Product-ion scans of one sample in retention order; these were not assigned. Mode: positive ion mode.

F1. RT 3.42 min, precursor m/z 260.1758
m/z	height
147.068	22
159.068	100
160.073	14
162.056	29
172.075	43
175.063	88
186.090	30
188.072	20
202.086	12
258.149	12

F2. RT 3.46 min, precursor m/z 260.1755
m/z	height
147.068	14
159.067	79
160.073	9
162.053	24
172.079	15
175.064	100
176.066	12
184.076	12
186.093	16
188.071	9

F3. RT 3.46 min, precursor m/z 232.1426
m/z	height
120.041	9
132.045	9
146.060	44
147.066	44
161.085	9
175.063	100
176.074	13
177.069	9
186.052	8
188.074	11

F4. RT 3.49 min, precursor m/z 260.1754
m/z	height
146.060	9
147.069	18
158.060	10
159.068	70
162.058	24
172.075	20
175.062	100
176.066	15
186.092	38
198.090	8

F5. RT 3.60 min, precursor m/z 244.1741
m/z	height
146.062	36
159.068	100
160.084	24
172.077	71
174.057	40
175.066	79
184.074	35
185.079	27
188.065	38
215.093	32

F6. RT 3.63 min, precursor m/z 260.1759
m/z	height
146.062	13
147.067	28
158.061	15
159.068	98
162.058	16
172.076	20
175.065	100
176.070	22
186.088	19
188.071	20

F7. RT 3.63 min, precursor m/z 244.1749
m/z	height
131.073	10
159.066	100
160.072	10
162.053	11
172.078	28
175.061	33
184.076	38
188.074	11
198.085	12
242.158	15

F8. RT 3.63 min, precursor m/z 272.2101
m/z	height
92.062	12
144.056	8
159.070	50
168.083	16
172.077	65
184.076	26
185.084	34
186.093	35
188.072	9
270.187	100

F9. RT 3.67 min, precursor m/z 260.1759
m/z	height
147.066	19
158.061	11
159.068	78
162.057	20
172.075	19
175.063	100
176.069	25
186.092	34
188.070	17
198.091	12

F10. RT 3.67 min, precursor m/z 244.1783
m/z	height
130.068	7
158.060	13
159.069	100
160.072	11
168.076	6
172.077	30
173.081	8
175.064	11
184.076	15
242.160	9

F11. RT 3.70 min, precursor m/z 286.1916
m/z	height
146.059	45
158.059	48
159.067	93
160.072	52
162.057	45
172.076	59
175.065	55
188.069	35
198.090	89
270.184	100

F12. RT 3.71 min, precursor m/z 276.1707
m/z	height
119.065	8
148.067	8
159.068	19
160.072	8
175.063	100
176.068	7
188.075	16
202.090	7
258.147	12
274.179	75

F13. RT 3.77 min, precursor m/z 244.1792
m/z	height
145.050	22
159.071	100
160.071	19
172.078	54
173.082	14
175.061	25
184.076	36
185.089	14
186.061	21
242.155	24

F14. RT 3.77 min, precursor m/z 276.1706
m/z	height
146.062	15
147.073	10
155.067	10
159.070	32
175.063	87
188.070	13
190.089	13
202.092	25
273.199	17
274.181	100

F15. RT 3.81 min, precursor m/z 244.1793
m/z	height
146.061	6
158.062	8
159.066	100
160.076	7
162.057	10
172.075	47
173.086	12
175.058	17
184.077	12
242.148	19

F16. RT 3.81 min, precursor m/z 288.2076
m/z	height
159.068	45
172.076	13
175.063	13
183.067	10
184.077	23
188.073	11
198.091	22
270.184	100
271.190	38
286.177	36

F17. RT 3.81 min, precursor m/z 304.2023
m/z	height
159.078	16
162.061	10
172.078	16
174.053	17
184.074	12
186.058	15
284.163	23
286.180	100
287.181	17
302.177	13

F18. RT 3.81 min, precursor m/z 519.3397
m/z	height
159.063	3
184.074	4
189.071	2
258.150	13
259.145	3
260.164	100
261.169	23
262.175	7
272.200	3
424.658	3

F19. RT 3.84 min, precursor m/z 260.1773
m/z	height
147.068	11
158.060	15
159.069	100
162.055	23
172.077	26
175.063	73
176.069	9
186.091	32
188.071	12
198.091	12

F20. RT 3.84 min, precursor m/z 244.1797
m/z	height
130.067	6
159.069	100
172.075	13
173.077	7
175.064	17
184.073	16
185.078	7
186.086	7
187.088	6
242.156	7

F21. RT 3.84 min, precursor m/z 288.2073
m/z	height
159.069	100
160.075	29
172.078	37
175.063	69
184.078	49
198.091	57
199.093	29
270.184	100
271.197	39
286.180	84

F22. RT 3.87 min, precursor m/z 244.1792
m/z	height
130.065	10
158.059	8
159.068	100
160.074	14
172.077	36
173.080	11
184.075	46
185.083	31
186.086	13
242.155	42

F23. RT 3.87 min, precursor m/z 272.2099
m/z	height
159.069	100
160.071	10
168.081	10
172.076	48
173.085	9
175.068	12
184.075	57
185.082	20
198.091	10
270.188	69

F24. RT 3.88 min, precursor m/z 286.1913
m/z	height
159.069	100
162.052	30
172.076	59
175.066	36
184.077	44
185.077	36
186.088	21
188.061	20
198.091	55
240.135	21

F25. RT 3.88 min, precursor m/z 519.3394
m/z	height
148.083	4
159.069	4
201.080	5
258.147	37
259.156	7
260.164	100
261.167	25
262.170	8
277.930	4
291.068	4

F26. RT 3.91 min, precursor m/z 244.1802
m/z	height
130.066	3
158.061	3
159.068	100
160.073	13
172.076	45
173.080	9
184.074	11
185.083	6
186.081	4
242.155	7

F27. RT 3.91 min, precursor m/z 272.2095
m/z	height
159.069	62
160.071	12
172.075	54
173.082	14
175.059	9
184.077	32
185.083	18
186.089	11
188.067	7
270.187	100

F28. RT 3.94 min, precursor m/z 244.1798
m/z	height
130.064	4
159.068	100
160.072	11
172.077	41
173.081	10
175.066	3
186.058	13
187.058	5
202.085	4
242.151	4

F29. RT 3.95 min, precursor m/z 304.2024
m/z	height
158.061	18
159.069	45
160.074	19
172.077	18
174.052	16
175.067	13
184.076	18
186.054	14
286.179	100
287.183	31

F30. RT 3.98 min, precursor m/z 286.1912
m/z	height
159.069	75
162.053	55
172.078	41
175.063	72
183.072	29
184.076	100
188.071	53
198.094	64
212.111	48
240.138	41

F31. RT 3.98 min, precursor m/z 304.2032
m/z	height
158.062	6
159.068	26
162.057	6
174.056	10
175.061	21
176.067	10
184.079	9
198.092	9
286.180	100
287.183	25

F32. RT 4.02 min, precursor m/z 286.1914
m/z	height
144.044	25
158.064	36
159.069	100
162.055	46
175.063	73
184.077	48
185.080	56
186.067	39
188.070	31
198.090	83

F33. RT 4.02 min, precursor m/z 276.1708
m/z	height
146.061	25
147.066	20
159.069	24
162.058	16
175.062	100
176.070	17
178.049	18
188.071	29
202.086	29
274.180	71

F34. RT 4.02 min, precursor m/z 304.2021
m/z	height
158.063	15
159.070	26
174.059	8
175.067	20
184.077	21
186.058	12
256.167	14
286.180	100
287.184	9
302.182	8

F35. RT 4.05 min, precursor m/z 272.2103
m/z	height
158.059	10
159.070	88
160.073	13
168.082	9
172.076	71
173.082	9
184.077	88
185.081	29
186.091	16
270.186	100

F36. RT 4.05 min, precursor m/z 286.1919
m/z	height
146.059	19
159.069	100
162.056	21
172.076	18
175.063	45
184.076	58
186.059	26
188.069	15
198.093	51
240.135	15

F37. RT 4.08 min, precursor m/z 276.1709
m/z	height
146.061	12
147.067	16
159.070	21
160.072	8
175.063	100
176.066	8
186.091	13
188.072	17
202.085	13
274.181	76

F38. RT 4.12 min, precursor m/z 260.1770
m/z	height
146.062	11
147.069	22
148.071	2
159.069	3
174.057	2
175.065	100
176.067	13
186.058	3
188.071	20
189.078	4

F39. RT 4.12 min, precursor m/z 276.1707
m/z	height
147.065	8
159.069	33
162.059	10
172.076	9
175.065	94
176.068	18
186.090	12
188.076	13
202.086	11
274.181	100

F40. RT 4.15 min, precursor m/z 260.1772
m/z	height
146.061	10
147.069	23
174.056	2
175.065	100
176.068	14
188.072	21
189.078	5

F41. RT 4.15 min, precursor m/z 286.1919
m/z	height
146.060	25
159.067	100
162.058	38
172.076	33
175.063	32
184.078	61
185.082	32
188.068	25
198.090	96
212.108	38

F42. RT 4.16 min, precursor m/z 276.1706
m/z	height
146.060	13
159.067	15
172.076	5
174.054	6
175.063	100
186.090	10
188.070	15
202.085	12
273.202	5
274.181	53

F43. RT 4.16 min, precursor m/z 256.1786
m/z	height
146.066	9
147.069	33
159.064	7
175.063	100
176.071	12
184.074	9
185.085	8
186.055	67
188.072	13
200.071	14

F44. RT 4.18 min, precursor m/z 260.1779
m/z	height
146.061	10
147.069	17
148.073	2
175.065	100
176.067	12
186.056	2
188.072	15
189.076	4

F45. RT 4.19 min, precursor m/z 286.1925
m/z	height
158.061	30
159.067	78
172.075	36
175.064	36
183.068	28
184.075	92
185.083	17
188.070	21
198.091	100
199.098	17

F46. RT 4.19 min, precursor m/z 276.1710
m/z	height
147.065	7
159.069	19
172.075	9
175.064	100
176.068	10
188.072	26
189.078	8
202.087	10
273.209	7
274.183	99

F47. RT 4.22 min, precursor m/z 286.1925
m/z	height
158.059	36
159.069	100
160.074	19
162.055	25
172.077	36
175.064	37
183.069	19
184.076	89
198.092	97
199.096	21

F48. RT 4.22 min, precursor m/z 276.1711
m/z	height
146.062	6
147.068	15
159.067	17
175.063	100
176.065	15
186.085	4
188.071	18
189.077	4
202.088	12
274.181	64

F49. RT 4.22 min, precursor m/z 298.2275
m/z	height
159.065	82
172.079	100
173.076	49
175.059	38
183.064	35
184.080	33
185.088	41
224.101	34
295.040	42
296.197	37

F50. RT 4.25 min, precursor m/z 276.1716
m/z	height
146.062	6
147.070	11
159.068	16
162.055	6
175.063	100
176.067	8
188.071	15
189.078	5
202.089	13
274.183	44

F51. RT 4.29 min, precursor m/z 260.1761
m/z	height
146.060	20
147.067	26
175.064	100
176.066	15
186.056	81
187.059	19
188.071	22
200.070	6
202.088	6
258.151	76

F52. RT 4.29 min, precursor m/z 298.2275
m/z	height
84.084	9
130.071	9
159.068	100
172.078	58
173.082	9
184.073	17
185.083	8
186.086	11
188.091	8
296.194	14

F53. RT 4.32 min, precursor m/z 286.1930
m/z	height
158.060	15
159.069	100
162.056	24
172.077	38
175.064	30
184.077	49
185.082	15
186.088	30
198.091	69
199.099	17

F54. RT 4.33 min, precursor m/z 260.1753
m/z	height
146.062	11
147.068	26
175.064	100
176.070	10
186.056	43
187.057	10
188.072	13
201.079	7
202.086	5
258.151	33

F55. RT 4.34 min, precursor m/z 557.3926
m/z	height
270.184	100
271.189	27
272.198	67
273.204	13
274.182	7
284.204	10
286.181	72
287.186	12
288.196	46
474.775	7

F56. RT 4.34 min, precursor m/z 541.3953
m/z	height
196.077	3
270.183	100
271.187	17
272.201	83
273.203	23
288.196	7
306.045	4
322.050	4
341.012	3
483.776	4

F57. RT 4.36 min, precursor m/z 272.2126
m/z	height
159.070	100
160.072	10
168.082	8
172.077	45
173.082	9
175.063	6
184.077	66
185.083	33
186.089	12
270.187	96

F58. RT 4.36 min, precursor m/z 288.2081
m/z	height
158.061	19
159.069	100
160.073	12
162.055	20
172.076	31
175.062	37
184.077	30
186.087	21
198.092	35
286.181	70

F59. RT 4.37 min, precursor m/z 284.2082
m/z	height
146.061	22
158.060	29
159.069	60
172.077	38
175.063	34
183.068	25
184.076	80
186.058	29
198.092	100
212.109	25

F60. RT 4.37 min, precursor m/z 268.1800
m/z	height
159.069	33
160.076	3
168.082	10
172.077	20
173.083	3
184.077	100
185.085	46
186.093	14
198.092	12

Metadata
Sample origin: Pseudomonas aeruginosa
Mass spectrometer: microTOF LC
Preparation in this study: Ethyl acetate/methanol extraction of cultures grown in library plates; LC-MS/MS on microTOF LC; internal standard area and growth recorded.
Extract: ethyl acetate/methanol
Strain: PA14
Genotype: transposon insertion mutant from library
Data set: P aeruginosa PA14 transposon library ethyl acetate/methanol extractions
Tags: proteomics
